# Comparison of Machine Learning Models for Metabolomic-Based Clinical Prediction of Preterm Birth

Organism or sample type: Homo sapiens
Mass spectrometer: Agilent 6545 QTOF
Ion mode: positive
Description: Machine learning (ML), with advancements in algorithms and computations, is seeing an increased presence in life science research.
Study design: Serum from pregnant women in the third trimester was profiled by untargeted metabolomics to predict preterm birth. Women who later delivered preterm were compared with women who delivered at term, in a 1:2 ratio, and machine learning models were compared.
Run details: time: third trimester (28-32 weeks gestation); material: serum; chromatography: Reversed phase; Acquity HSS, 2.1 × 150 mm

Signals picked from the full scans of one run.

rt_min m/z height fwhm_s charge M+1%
10.50 199.093 1.1e3 4 - -
10.51 315.135 2.1e3 4 1 21
10.51 459.293 1.7e3 4 1 26
10.51 575.332 1.5e3 3 1 35
10.52 497.318 5.3e3 12 2 47
10.52 357.202 1.7e3 7 1 24
10.52 494.840 1.7e3 13 2 57
10.52 614.892 1.3e3 13 2 49
10.52 486.326 8.1e2 10 - -
10.54 354.299 2.0e3 8 1 24
10.55 614.391 2.2e3 12 - -
10.55 547.379 1.8e3 9 - -
10.55 254.247 1.3e3 4 - -
10.56 611.913 8.0e2 12 - -
10.56 737.500 4.2e3 10 1 39
10.57 380.244 1.1e3 9 2 35
10.58 581.368 7.0e2 4 - -
10.59 191.606 7.3e2 4 - -
10.59 537.338 7.1e2 4 - -
10.60 303.231 5.0e3 4 1 21
10.60 359.188 7.1e2 4 - -
10.60 365.204 6.7e2 3 - -
10.60 341.207 4.1e3 9 1 19
10.60 592.378 2.8e3 13 - -
10.60 415.301 8.2e2 6 - -
10.62 589.900 1.0e3 13 - -
10.63 475.305 5.7e3 12 2 41
10.63 365.135 5.2e3 8 1 16
10.63 401.265 2.4e3 10 - -
10.63 361.233 1.8e3 5 - -
10.63 493.311 9.9e2 3 1 37
10.63 355.223 8.7e2 5 - -
10.63 317.208 3.0e3 5 1 20
10.63 472.827 1.6e3 12 2 57
10.63 449.285 1.0e3 3 1 28
10.64 405.259 1.0e3 4 - -
10.64 367.186 7.4e2 4 - -
10.65 399.198 1.5e3 4 1 26
10.65 335.182 9.2e2 4 - -
10.65 368.278 4.6e3 4 1 24
10.65 333.240 1.3e3 6 - -
10.65 273.220 7.3e2 5 - -
10.66 236.164 2.7e3 3 1 19
10.66 444.307 2.1e3 3 1 29
10.66 178.580 3.5e3 4 2 20
10.66 464.312 1.2e3 8 - -
10.66 142.976 8.6e2 43 - -
10.66 161.096 8.1e2 4 - -
10.67 262.143 2.4e3 4 1 21
10.67 199.093 2.0e3 4 2 32
10.68 592.879 1.7e3 13 - -
10.70 693.474 3.4e3 10 - -
10.70 299.197 8.9e2 6 - -
10.70 570.364 3.2e3 12 - -
10.70 283.223 1.5e3 6 - -
10.70 101.950 1.1e3 29 - -
10.70 124.964 7.1e2 79 - -
10.71 338.231 1.0e3 4 - -
10.72 567.886 1.1e3 13 - -
10.72 570.866 2.0e3 12 - -
10.72 293.173 9.0e2 4 - -
10.72 311.197 8.2e2 12 - -
10.73 694.476 1.1e3 11 - -
10.74 568.388 6.9e2 14 - -
10.74 503.353 6.8e2 7 - -
10.74 687.438 6.6e2 12 2 64
10.76 453.793 2.1e3 12 2 35
10.76 465.244 1.3e3 7 - -
10.76 571.367 6.8e2 12 - -
10.77 450.814 1.4e3 11 2 47
10.77 371.275 9.8e2 15 - -
10.77 453.291 4.9e3 11 1 15
10.77 333.238 1.5e3 5 1 32
10.78 69.994 2.7e3 108 - -
10.78 325.213 1.4e3 4 - -
10.78 331.187 7.8e2 4 - -
10.78 883.594 8.5e2 11 - -
10.79 281.171 2.4e3 5 - -
10.81 335.124 1.6e3 3 - -
10.81 367.186 1.0e3 5 - -
10.82 567.348 1.8e3 5 - -
10.82 665.424 8.7e2 12 2 79
10.83 157.083 7.2e2 91 - -
10.83 508.374 7.1e2 7 - -
10.84 548.853 1.8e3 11 - -
10.85 295.166 1.6e3 4 1 22
10.85 545.874 1.2e3 11 2 70
10.86 409.197 2.0e3 3 1 22
10.87 548.352 3.4e3 11 1 19
10.87 431.278 3.1e3 7 2 48
10.87 643.913 9.2e2 9 - -
10.88 649.447 1.9e3 10 - -
10.88 379.187 4.3e3 3 1 19
10.89 428.801 8.6e2 7 2 48
10.89 368.314 2.7e3 3 1 17
10.89 314.304 2.0e3 3 1 19
10.90 269.246 1.3e3 4 - -
10.90 366.299 9.9e2 4 - -
10.90 389.264 8.4e2 8 - -
10.90 323.256 7.9e2 4 - -
10.90 293.207 7.0e2 5 - -
10.91 643.412 1.1e3 15 - -
10.91 140.068 7.6e2 4 - -
10.91 567.348 2.4e3 2 1 31
10.91 353.205 1.4e3 2 - -
10.91 319.223 9.8e2 8 - -
10.92 695.396 3.6e3 3 1 35
10.92 365.205 2.1e3 2 1 25
10.92 331.187 2.0e3 3 1 20
10.92 329.207 1.7e3 4 1 23
10.92 839.568 1.6e3 8 1 41
10.92 367.220 8.5e2 2 - -
10.92 403.279 6.6e2 6 - -
10.92 226.951 2.1e3 2 - -
10.92 465.244 1.6e3 5 1 22
10.92 441.220 1.3e3 3 1 27
10.92 90.976 9.5e2 3 - -
10.92 517.275 8.4e2 3 - -
10.93 339.156 5.5e3 4 1 15
10.93 369.127 3.2e3 3 1 18
10.93 239.131 1.1e3 4 - -
10.93 315.228 8.3e2 9 - -
10.94 363.110 1.5e3 4 - -
10.94 200.083 1.2e3 5 - -
10.94 57.069 9.8e2 5 - -
10.95 526.338 2.7e3 14 2 59
10.95 298.130 1.2e3 5 - -
10.95 383.202 1.1e3 4 - -
10.96 205.085 8.6e2 5 - -
10.96 524.362 7.1e2 13 - -
10.97 411.092 1.2e3 4 1 32
10.97 371.218 2.0e3 6 1 24
10.97 179.570 9.4e2 3 - -
10.98 523.861 1.3e3 13 - -
10.98 635.432 8.8e2 4 1 44
11.02 591.406 1.3e3 4 1 34
11.03 331.187 2.1e3 4 1 20
11.03 621.398 1.4e3 14 2 65
11.03 502.349 6.7e2 12 - -
11.04 409.265 1.7e3 12 - -
11.04 353.207 5.4e3 3 1 18
11.04 91.504 2.7e3 140 - -
11.05 547.379 2.2e3 4 1 25
11.05 118.122 8.8e2 112 - -
11.05 389.228 8.5e2 4 - -
11.06 795.541 1.6e3 11 1 42
11.07 503.353 3.2e3 4 1 32
11.07 504.326 3.2e3 12 2 50
11.07 605.421 9.5e2 8 - -
11.07 409.767 7.4e2 11 - -
11.08 498.398 7.5e2 4 - -
11.08 501.848 1.2e3 12 - -
11.09 350.304 4.4e3 4 1 20
11.09 631.467 1.2e3 3 1 32
11.09 305.246 2.0e3 4 1 22
11.09 403.280 8.8e2 7 1 33
11.10 459.327 5.1e3 4 1 19
11.10 454.372 7.1e2 4 - -
11.12 599.385 1.4e3 13 2 70
11.13 186.583 1.0e3 3 - -
11.13 394.351 6.8e2 4 - -
11.14 297.239 1.3e3 10 - -
11.14 284.227 1.0e3 5 - -
11.16 70.991 1.2e3 104 - -
11.16 341.207 1.0e3 5 - -
11.18 479.834 1.1e3 11 - -
11.19 371.218 1.3e3 7 - -
11.20 361.176 1.3e3 6 1 25
11.21 482.313 3.0e3 11 1 20
11.22 751.515 1.5e3 10 - -
11.22 301.213 8.6e2 6 - -
11.23 482.814 1.3e3 11 - -
11.23 581.364 1.1e3 7 - -
11.24 577.372 1.6e3 13 - -
11.26 277.215 1.8e3 5 - -
11.26 375.247 1.4e3 8 1 25
11.26 577.874 9.7e2 12 2 53
11.26 299.197 4.2e3 4 1 15
11.27 396.309 4.1e3 7 1 25
11.29 349.176 1.5e3 4 1 26
11.29 391.186 8.6e2 10 1 27
11.33 419.274 6.9e2 5 - -
11.34 552.881 8.4e2 12 2 55
11.35 555.359 1.5e3 12 2 65
11.35 361.176 1.4e3 8 - -
11.37 460.299 2.1e3 12 2 53
11.37 457.821 7.6e2 14 - -
11.40 707.489 7.9e2 11 - -
11.45 313.213 3.6e3 5 1 19
11.46 479.260 1.4e3 5 1 29
11.46 305.246 2.2e3 5 1 20
11.46 287.236 1.1e3 4 - -
11.46 533.848 8.8e2 14 - -
11.46 631.467 7.9e2 3 1 39
11.48 723.426 9.5e2 3 1 37
11.48 605.421 9.4e2 6 1 36
11.49 530.868 7.2e2 14 2 65
11.50 561.395 1.3e3 5 1 29
11.51 533.346 1.5e3 14 - -
11.51 201.975 1.1e3 85 - -
